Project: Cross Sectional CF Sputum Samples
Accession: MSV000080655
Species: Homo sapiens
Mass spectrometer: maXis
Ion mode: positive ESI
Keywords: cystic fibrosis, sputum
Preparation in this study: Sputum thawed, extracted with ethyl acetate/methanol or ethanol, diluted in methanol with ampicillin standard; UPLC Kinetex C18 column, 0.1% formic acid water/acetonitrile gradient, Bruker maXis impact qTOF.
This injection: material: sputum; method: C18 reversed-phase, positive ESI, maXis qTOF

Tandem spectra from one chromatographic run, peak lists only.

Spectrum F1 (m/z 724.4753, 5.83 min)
[669.424 | 6; 439.210 | 11; 438.197 | 36; 437.192 | 100; 435.233 | 10; 351.129 | 5; 310.273 | 8; 295.163 | 6; 286.151 | 6; 285.080 | 6; 245.134 | 7; 161.063 | 6; 129.103 | 6; 86.098 | 6]

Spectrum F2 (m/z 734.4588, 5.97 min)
[623.113 | 5; 520.301 | 6; 491.301 | 8; 439.200 | 6; 438.197 | 32; 437.194 | 100; 371.038 | 4; 320.250 | 5; 204.094 | 5; 189.085 | 5; 184.071 | 18; 141.001 | 6; 84.046 | 5; 68.048 | 5]

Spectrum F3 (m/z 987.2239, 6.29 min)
[585.326 | 11; 574.265 | 9; 570.265 | 9; 504.305 | 14; 496.139 | 10; 471.294 | 9; 462.257 | 10; 385.270 | 13; 359.177 | 24; 358.222 | 20; 358.169 | 100; 341.135 | 16; 239.911 | 9; 209.089 | 11]

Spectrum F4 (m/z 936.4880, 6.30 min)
[705.289 | 11; 705.040 | 11; 522.280 | 23; 517.300 | 17; 483.322 | 10; 457.219 | 16; 395.788 | 10; 361.281 | 12; 339.290 | 11; 338.280 | 45; 337.273 | 100; 260.054 | 12; 184.065 | 12; 159.102 | 21]

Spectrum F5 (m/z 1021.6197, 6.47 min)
[567.333 | 14; 566.310 | 18; 548.274 | 9; 545.341 | 38; 544.879 | 9; 544.339 | 60; 542.318 | 68; 525.267 | 10; 522.344 | 13; 521.341 | 51; 520.339 | 100; 500.278 | 11; 184.074 | 82; 104.104 | 10]

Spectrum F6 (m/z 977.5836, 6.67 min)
[524.292 | 8; 497.338 | 4; 496.340 | 7; 456.296 | 7; 455.295 | 21; 454.293 | 100; 437.285 | 7; 436.282 | 19; 340.291 | 6; 339.288 | 19; 314.274 | 10; 313.273 | 34; 216.061 | 4; 184.072 | 6]

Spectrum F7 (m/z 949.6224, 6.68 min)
[645.351 | 3; 519.330 | 4; 518.326 | 4; 498.253 | 3; 497.472 | 3; 497.344 | 24; 496.338 | 100; 496.205 | 3; 477.262 | 3; 433.282 | 3; 421.377 | 3; 215.137 | 3; 185.076 | 5; 184.073 | 65]

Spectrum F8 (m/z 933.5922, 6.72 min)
[519.320 | 12; 518.317 | 29; 481.311 | 14; 480.306 | 31; 459.241 | 12; 454.291 | 49; 437.285 | 10; 436.281 | 16; 340.289 | 40; 339.360 | 15; 339.290 | 100; 313.271 | 10; 198.051 | 13; 184.080 | 9]

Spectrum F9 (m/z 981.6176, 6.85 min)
[936.489 | 6; 546.350 | 12; 546.272 | 12; 545.397 | 6; 545.338 | 31; 544.336 | 100; 523.373 | 7; 522.354 | 16; 504.342 | 6; 503.294 | 11; 502.287 | 21; 485.265 | 9; 459.242 | 7; 184.075 | 19]

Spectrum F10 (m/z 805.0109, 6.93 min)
[545.341 | 29; 544.339 | 100; 541.793 | 15; 537.309 | 15; 522.353 | 32; 518.895 | 18; 485.252 | 15; 466.316 | 15; 446.715 | 17; 298.175 | 16; 229.146 | 16; 184.070 | 32; 123.080 | 15; 104.108 | 34]

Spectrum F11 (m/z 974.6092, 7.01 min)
[544.335 | 9; 511.356 | 7; 510.357 | 25; 509.381 | 20; 509.268 | 6; 508.374 | 41; 508.275 | 15; 502.326 | 6; 486.295 | 8; 466.319 | 18; 465.317 | 35; 464.314 | 100; 310.311 | 10; 173.018 | 8]

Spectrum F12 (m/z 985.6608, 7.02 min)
[922.025 | 8; 555.273 | 9; 530.363 | 8; 528.304 | 7; 524.356 | 16; 523.352 | 21; 522.427 | 9; 522.353 | 100; 506.321 | 10; 504.338 | 12; 464.313 | 7; 339.297 | 8; 184.072 | 12; 104.107 | 18]

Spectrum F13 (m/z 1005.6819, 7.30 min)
[527.287 | 10; 526.371 | 8; 526.286 | 30; 525.374 | 28; 524.369 | 100; 506.351 | 4; 504.302 | 9; 483.324 | 12; 482.322 | 68; 464.308 | 11; 421.269 | 6; 341.303 | 11; 185.074 | 7; 184.073 | 42]

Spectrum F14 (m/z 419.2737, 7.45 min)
[419.275 | 100; 331.041 | 12; 293.138 | 14; 275.154 | 11; 233.297 | 10; 174.987 | 11; 171.065 | 15; 155.008 | 13; 147.022 | 12; 127.033 | 11; 118.086 | 9; 116.995 | 12; 98.981 | 9; 83.008 | 9]

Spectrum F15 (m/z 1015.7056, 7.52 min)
[553.388 | 5; 552.389 | 12; 551.388 | 38; 550.385 | 100; 547.353 | 11; 546.351 | 20; 525.396 | 4; 510.288 | 5; 488.306 | 5; 466.322 | 5; 364.978 | 4; 184.074 | 22; 118.003 | 5; 104.108 | 7]

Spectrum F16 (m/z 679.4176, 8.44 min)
[679.417 | 100; 677.351 | 3; 495.401 | 10; 490.244 | 3; 401.227 | 4; 376.773 | 3; 349.214 | 3; 324.187 | 4; 295.117 | 3; 268.128 | 3; 207.101 | 3; 184.070 | 8; 182.133 | 3; 109.104 | 4]

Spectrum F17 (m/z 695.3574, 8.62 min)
[659.286 | 17; 637.308 | 28; 581.249 | 30; 558.227 | 15; 380.272 | 16; 379.274 | 22; 341.201 | 17; 337.271 | 37; 241.100 | 14; 240.228 | 15; 206.887 | 18; 185.075 | 16; 184.072 | 100; 95.086 | 20]

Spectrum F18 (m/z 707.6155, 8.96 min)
[425.262 | 4; 414.310 | 5; 377.248 | 6; 366.309 | 19; 365.302 | 100; 340.286 | 6; 339.290 | 5; 337.101 | 4; 274.087 | 5; 221.138 | 6; 204.086 | 5; 185.078 | 8; 184.073 | 62; 177.108 | 6]

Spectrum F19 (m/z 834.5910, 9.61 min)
[832.575 | 29; 816.587 | 32; 773.506 | 35; 650.513 | 16; 649.519 | 29; 493.481 | 53; 492.475 | 100; 476.481 | 17; 474.463 | 21; 282.275 | 19; 264.268 | 32; 236.236 | 61; 184.074 | 46; 146.981 | 33]

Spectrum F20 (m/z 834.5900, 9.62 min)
[834.596 | 46; 816.577 | 32; 775.546 | 25; 773.510 | 26; 650.524 | 27; 649.518 | 20; 493.476 | 31; 492.475 | 66; 487.367 | 21; 476.484 | 25; 474.469 | 20; 264.263 | 41; 236.233 | 19; 184.073 | 100]

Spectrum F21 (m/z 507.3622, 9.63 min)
[507.365 | 100; 504.354 | 29; 448.520 | 26; 350.313 | 25; 339.130 | 26; 314.277 | 44; 313.272 | 41; 284.324 | 25; 254.242 | 29; 253.140 | 29; 240.277 | 31; 195.102 | 44; 95.084 | 33; 81.069 | 37]

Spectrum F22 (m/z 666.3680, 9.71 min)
[645.283 | 13; 623.321 | 14; 622.315 | 33; 621.308 | 100; 565.248 | 33; 510.184 | 21; 509.187 | 27; 453.126 | 12; 433.151 | 16; 335.183 | 19; 279.116 | 13; 271.211 | 10; 215.141 | 13; 214.158 | 12]

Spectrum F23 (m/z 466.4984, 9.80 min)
[466.492 | 100; 424.213 | 16; 393.197 | 12; 382.334 | 12; 285.149 | 14; 270.271 | 19; 256.264 | 23; 242.249 | 26; 237.062 | 12; 229.231 | 14; 228.254 | 13; 224.062 | 14; 212.237 | 14; 184.067 | 12]

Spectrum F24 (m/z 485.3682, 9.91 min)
[483.528 | 32; 412.063 | 15; 332.007 | 13; 327.290 | 18; 326.283 | 100; 310.261 | 19; 295.107 | 15; 268.298 | 25; 250.211 | 13; 219.026 | 13; 199.081 | 14; 179.098 | 14; 177.166 | 14; 140.107 | 24]

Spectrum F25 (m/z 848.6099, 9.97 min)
[845.606 | 27; 830.601 | 17; 783.574 | 27; 782.574 | 35; 507.491 | 33; 506.490 | 100; 489.489 | 24; 488.480 | 35; 268.258 | 19; 264.267 | 42; 251.256 | 28; 250.253 | 96; 184.073 | 64; 146.977 | 21]

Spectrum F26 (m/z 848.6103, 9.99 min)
[846.613 | 41; 845.615 | 33; 830.599 | 20; 807.999 | 19; 783.570 | 28; 782.571 | 49; 508.505 | 24; 507.492 | 59; 506.490 | 100; 488.478 | 26; 264.267 | 24; 251.257 | 22; 250.252 | 66; 184.073 | 58]

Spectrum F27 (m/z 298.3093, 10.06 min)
[298.308 | 100; 290.976 | 11; 213.098 | 14; 196.100 | 13; 186.100 | 13; 172.094 | 11; 153.127 | 14; 148.053 | 17; 132.863 | 12; 109.098 | 17; 103.887 | 12; 103.131 | 11; 96.087 | 15; 93.065 | 15]

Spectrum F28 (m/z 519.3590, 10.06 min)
[449.238 | 19; 416.342 | 18; 345.833 | 17; 326.283 | 100; 319.322 | 26; 309.264 | 17; 270.273 | 25; 250.047 | 17; 206.067 | 27; 169.087 | 19; 166.084 | 19; 162.015 | 17; 141.089 | 17; 120.081 | 19]

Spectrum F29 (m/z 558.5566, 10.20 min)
[378.203 | 87; 358.005 | 79; 351.230 | 68; 313.144 | 79; 283.139 | 80; 263.238 | 70; 242.842 | 93; 233.033 | 68; 216.928 | 70; 208.888 | 67; 190.024 | 68; 162.996 | 97; 134.092 | 64; 90.981 | 100]

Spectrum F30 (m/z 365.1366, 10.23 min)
[354.786 | 74; 307.172 | 77; 274.918 | 77; 197.889 | 68; 183.106 | 80; 168.042 | 100; 162.094 | 81; 160.111 | 91; 158.966 | 80; 156.131 | 74; 153.867 | 68; 153.017 | 82; 124.144 | 69; 61.086 | 74]

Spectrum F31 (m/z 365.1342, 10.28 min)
[352.161 | 88; 347.165 | 44; 338.705 | 71; 327.167 | 52; 324.322 | 56; 309.076 | 73; 292.912 | 100; 284.291 | 76; 255.823 | 64; 226.949 | 62; 189.044 | 58; 183.183 | 58; 182.082 | 47; 90.979 | 98]

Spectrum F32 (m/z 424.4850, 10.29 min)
[424.488 | 100; 371.313 | 16; 350.346 | 12; 252.087 | 16; 220.955 | 14; 205.084 | 13; 195.138 | 12; 168.044 | 14; 162.973 | 12; 158.059 | 17; 138.904 | 12; 107.054 | 11; 95.057 | 10; 87.976 | 14]

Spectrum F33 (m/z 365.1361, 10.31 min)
[305.205 | 58; 297.095 | 82; 294.196 | 58; 284.292 | 82; 264.277 | 82; 233.030 | 59; 201.098 | 51; 195.961 | 64; 189.126 | 100; 183.070 | 97; 163.006 | 89; 142.063 | 64; 140.087 | 76; 82.945 | 64]

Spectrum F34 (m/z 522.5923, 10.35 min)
[522.592 | 100; 520.587 | 15; 519.337 | 6; 507.524 | 6; 284.059 | 5; 270.276 | 7; 268.302 | 6; 236.120 | 6; 233.111 | 6; 212.236 | 6; 198.087 | 6; 190.893 | 6; 158.968 | 6; 128.107 | 7]

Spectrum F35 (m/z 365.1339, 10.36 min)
[322.181 | 48; 305.247 | 65; 247.135 | 100; 222.129 | 58; 219.206 | 61; 198.009 | 52; 191.137 | 60; 184.882 | 45; 181.945 | 47; 162.993 | 81; 109.098 | 59; 107.048 | 91; 95.076 | 60; 80.951 | 74]

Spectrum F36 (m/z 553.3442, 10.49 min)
[551.648 | 12; 551.639 | 8; 551.621 | 8; 550.625 | 15; 499.289 | 10; 498.286 | 15; 497.278 | 100; 442.225 | 9; 441.212 | 20; 327.079 | 9; 281.297 | 8; 190.021 | 9; 167.054 | 8; 111.046 | 10]

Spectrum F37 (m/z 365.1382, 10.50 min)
[323.229 | 53; 286.142 | 53; 270.114 | 76; 257.159 | 68; 232.149 | 72; 230.247 | 65; 221.814 | 71; 207.122 | 72; 199.113 | 62; 196.210 | 96; 195.967 | 61; 162.997 | 74; 149.028 | 100; 119.047 | 94]

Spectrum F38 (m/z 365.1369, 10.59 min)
[344.876 | 98; 316.116 | 83; 309.170 | 74; 251.039 | 83; 246.112 | 88; 237.105 | 67; 218.080 | 69; 189.118 | 70; 152.008 | 95; 151.012 | 69; 138.904 | 81; 133.101 | 73; 90.975 | 100; 83.083 | 72]

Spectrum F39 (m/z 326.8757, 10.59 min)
[325.137 | 100; 310.241 | 100; 271.117 | 68; 266.291 | 93; 256.266 | 64; 215.102 | 68; 185.080 | 64; 134.041 | 72; 122.072 | 65; 117.107 | 93; 116.103 | 85; 112.108 | 79; 107.037 | 83; 89.063 | 72]

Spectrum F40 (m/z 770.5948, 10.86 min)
[768.559 | 14; 768.495 | 12; 494.782 | 13; 382.990 | 12; 316.928 | 14; 244.834 | 14; 186.072 | 12; 184.073 | 100; 177.113 | 13; 174.976 | 14; 164.007 | 18; 160.095 | 14; 146.979 | 13; 86.102 | 14]

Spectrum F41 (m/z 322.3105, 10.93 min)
[322.310 | 100; 252.076 | 13; 246.012 | 12; 243.143 | 14; 214.103 | 13; 194.154 | 13; 156.079 | 15; 142.054 | 10; 140.104 | 13; 138.130 | 13; 111.067 | 14; 110.066 | 11; 97.054 | 18; 93.071 | 14]

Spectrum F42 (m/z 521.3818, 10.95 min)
[521.385 | 68; 519.328 | 67; 499.692 | 63; 377.264 | 59; 329.874 | 62; 271.277 | 100; 262.248 | 65; 249.236 | 61; 248.238 | 64; 155.139 | 68; 145.930 | 59; 142.842 | 73; 127.113 | 63; 114.089 | 64]

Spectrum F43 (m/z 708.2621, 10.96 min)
[704.475 | 20; 686.535 | 19; 686.255 | 21; 685.253 | 24; 670.236 | 25; 669.235 | 39; 668.233 | 42; 667.306 | 18; 667.239 | 100; 663.443 | 32; 500.785 | 18; 226.944 | 27; 199.127 | 18; 184.076 | 35]

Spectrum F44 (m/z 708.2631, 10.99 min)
[708.258 | 51; 686.245 | 16; 685.243 | 26; 670.231 | 20; 669.315 | 15; 669.238 | 37; 668.245 | 32; 667.235 | 100; 663.459 | 27; 269.721 | 18; 216.927 | 16; 175.143 | 17; 158.963 | 14; 147.020 | 14]

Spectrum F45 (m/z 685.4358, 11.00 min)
[685.436 | 100; 683.534 | 10; 682.464 | 10; 500.452 | 11; 450.127 | 12; 420.109 | 11; 300.984 | 11; 291.208 | 10; 260.927 | 11; 218.932 | 10; 218.081 | 12; 167.129 | 9; 127.147 | 13; 111.117 | 17]

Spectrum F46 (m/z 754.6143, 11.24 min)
[753.104 | 18; 697.470 | 18; 362.288 | 17; 361.273 | 15; 290.294 | 15; 255.076 | 20; 253.069 | 100; 235.057 | 32; 184.074 | 21; 181.047 | 29; 164.038 | 16; 157.121 | 15; 146.983 | 21; 87.042 | 16]

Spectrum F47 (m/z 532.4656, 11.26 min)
[532.464 | 100; 529.555 | 24; 529.407 | 27; 390.225 | 24; 328.877 | 28; 284.305 | 29; 263.046 | 26; 227.125 | 32; 226.956 | 25; 216.930 | 25; 195.137 | 30; 192.194 | 27; 175.103 | 31; 133.083 | 27]

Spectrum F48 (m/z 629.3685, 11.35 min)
[629.368 | 100; 559.486 | 14; 558.480 | 19; 527.209 | 7; 497.257 | 8; 451.813 | 7; 370.799 | 7; 339.286 | 7; 251.249 | 7; 246.947 | 7; 226.946 | 8; 180.051 | 6; 165.855 | 7; 134.020 | 6]

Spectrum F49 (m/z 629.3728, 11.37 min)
[629.374 | 100; 627.349 | 5; 559.489 | 10; 558.485 | 12; 497.263 | 6; 422.888 | 5; 402.161 | 4; 384.144 | 4; 279.900 | 5; 266.181 | 5; 242.083 | 5; 226.948 | 12; 216.922 | 8; 162.041 | 5]

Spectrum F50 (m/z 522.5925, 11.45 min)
[522.592 | 100; 487.284 | 11; 298.342 | 11; 298.318 | 11; 296.878 | 10; 284.295 | 16; 262.250 | 11; 233.017 | 11; 212.094 | 11; 184.071 | 10; 176.061 | 11; 158.962 | 17; 135.002 | 12; 130.127 | 10]

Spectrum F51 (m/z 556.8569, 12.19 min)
[509.546 | 100; 508.540 | 94; 442.729 | 52; 279.116 | 53; 260.083 | 62; 178.120 | 50; 177.063 | 57; 176.069 | 51; 167.013 | 59; 135.002 | 51; 134.020 | 52; 120.989 | 58; 90.978 | 54; 88.079 | 49]

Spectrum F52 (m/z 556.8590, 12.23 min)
[554.546 | 33; 510.549 | 27; 509.550 | 54; 508.549 | 100; 311.294 | 53; 283.275 | 29; 270.276 | 46; 216.921 | 28; 184.888 | 26; 182.152 | 20; 162.054 | 26; 148.933 | 29; 134.017 | 21; 90.976 | 22]

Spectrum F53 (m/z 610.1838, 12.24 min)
[419.000 | 26; 415.034 | 28; 373.095 | 36; 357.067 | 35; 356.070 | 31; 355.067 | 100; 327.338 | 37; 299.311 | 32; 299.064 | 86; 285.012 | 55; 281.047 | 28; 268.986 | 26; 239.096 | 41; 167.054 | 40]

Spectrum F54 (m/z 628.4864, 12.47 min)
[562.503 | 17; 561.574 | 14; 561.503 | 42; 560.500 | 100; 560.438 | 15; 514.017 | 15; 295.901 | 15; 254.087 | 14; 226.951 | 16; 216.928 | 30; 193.080 | 13; 176.065 | 19; 163.009 | 14; 158.961 | 15]

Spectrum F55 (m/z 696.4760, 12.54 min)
[694.632 | 13; 561.501 | 32; 560.503 | 100; 545.149 | 13; 391.783 | 13; 383.330 | 12; 330.835 | 12; 305.077 | 16; 298.958 | 12; 291.876 | 12; 276.928 | 15; 232.899 | 12; 226.953 | 12; 124.086 | 15]

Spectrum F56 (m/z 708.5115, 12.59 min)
[665.462 | 13; 664.459 | 40; 663.453 | 100; 640.495 | 10; 609.399 | 13; 608.395 | 37; 607.392 | 76; 553.335 | 16; 552.331 | 56; 551.328 | 88; 497.269 | 11; 496.268 | 21; 495.269 | 44; 439.203 | 10]

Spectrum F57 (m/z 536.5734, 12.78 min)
[536.572 | 70; 534.566 | 17; 284.327 | 11; 284.291 | 31; 283.276 | 18; 282.310 | 12; 282.279 | 42; 265.270 | 24; 264.267 | 100; 253.263 | 11; 252.267 | 21; 247.085 | 11; 183.237 | 10; 123.119 | 11]

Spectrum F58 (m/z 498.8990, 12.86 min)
[496.550 | 13; 366.888 | 15; 298.028 | 13; 254.290 | 19; 226.951 | 100; 216.922 | 21; 209.967 | 15; 208.888 | 14; 190.016 | 13; 177.111 | 15; 176.068 | 13; 156.982 | 12; 152.131 | 16; 135.000 | 15]

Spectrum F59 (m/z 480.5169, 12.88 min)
[480.511 | 100; 437.223 | 13; 259.959 | 13; 256.263 | 20; 226.952 | 19; 218.921 | 20; 217.929 | 13; 216.924 | 25; 160.029 | 14; 158.963 | 20; 133.086 | 22; 90.977 | 22; 87.981 | 16; 85.105 | 16]

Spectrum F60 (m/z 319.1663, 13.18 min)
[319.166 | 100; 303.134 | 9; 300.112 | 9; 278.141 | 11; 261.107 | 9; 248.112 | 9; 238.114 | 19; 237.113 | 23; 236.109 | 10; 221.120 | 8; 214.113 | 21; 213.112 | 50; 212.105 | 14; 108.062 | 10]

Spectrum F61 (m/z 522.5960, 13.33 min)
[522.595 | 100; 520.378 | 16; 504.381 | 14; 437.712 | 21; 407.809 | 12; 406.742 | 14; 307.801 | 12; 270.322 | 12; 249.046 | 14; 226.159 | 11; 225.995 | 18; 184.071 | 50; 114.013 | 14; 104.052 | 15]
